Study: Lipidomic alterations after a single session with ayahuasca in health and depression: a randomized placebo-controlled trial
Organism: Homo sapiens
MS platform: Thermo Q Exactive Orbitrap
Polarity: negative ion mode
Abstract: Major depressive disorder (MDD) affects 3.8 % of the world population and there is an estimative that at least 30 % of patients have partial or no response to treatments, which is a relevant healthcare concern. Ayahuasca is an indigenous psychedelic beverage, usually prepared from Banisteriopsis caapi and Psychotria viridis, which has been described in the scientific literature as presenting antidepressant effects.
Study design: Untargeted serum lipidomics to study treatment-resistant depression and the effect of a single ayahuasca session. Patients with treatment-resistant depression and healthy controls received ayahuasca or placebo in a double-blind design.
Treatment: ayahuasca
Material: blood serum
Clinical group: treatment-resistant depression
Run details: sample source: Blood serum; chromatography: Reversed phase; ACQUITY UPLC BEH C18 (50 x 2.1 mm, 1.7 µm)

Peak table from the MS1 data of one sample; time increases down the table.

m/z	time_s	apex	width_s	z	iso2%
478.2294	814	3.2e5	12	-	-
536.2714	814	2.7e5	13	-	-
417.2129	814	2.6e5	10	-	-
301.0022	814	2.6e5	22	-	-
539.3475	814	2.4e5	8	-	-
423.1793	814	2.1e5	10	-	-
317.1969	814	1.9e5	10	-	-
429.2129	814	1.9e5	13	-	-
468.2087	814	1.6e5	7	-	-
554.2815	814	1.4e5	6	-	-
228.2049	814	1.2e5	7	-	-
217.0171	815	5.4e5	26	-	-
218.0429	815	2.0e5	11	-	-
425.0404	815	1.8e5	18	-	-
227.1292	815	1.7e5	14	-	-
433.2082	815	1.6e5	7	-	-
461.2401	815	1.4e5	13	-	-
215.1290	815	1.3e5	9	-	-
313.1297	815	1.4e5	13	-	-
297.2802	815	1.0e5	7	-	-
117.0557	816	1.8e5	19	-	-
552.2661	816	1.7e5	10	-	-
241.1808	816	1.6e5	10	-	-
452.2940	816	1.5e5	7	-	-
802.5603	816	1.4e5	4	-	-
855.9803	816	1.4e5	6	-	-
359.2078	816	1.3e5	10	-	-
163.0401	816	1.2e5	4	-	-
125.9000	817	3.1e5	10	-	-
467.3138	817	2.9e5	7	-	-
467.2061	817	2.4e5	11	-	-
131.0713	817	2.1e5	22	-	-
217.0757	817	1.8e5	9	-	-
403.2339	817	1.8e5	13	-	-
433.2441	817	1.6e5	15	-	-
389.2182	817	1.5e5	10	-	-
975.5685	817	1.4e5	8	-	-
172.1062	817	1.1e5	5	-	-
616.9887	817	1.1e5	9	-	-
489.2709	817	1.1e5	9	-	-
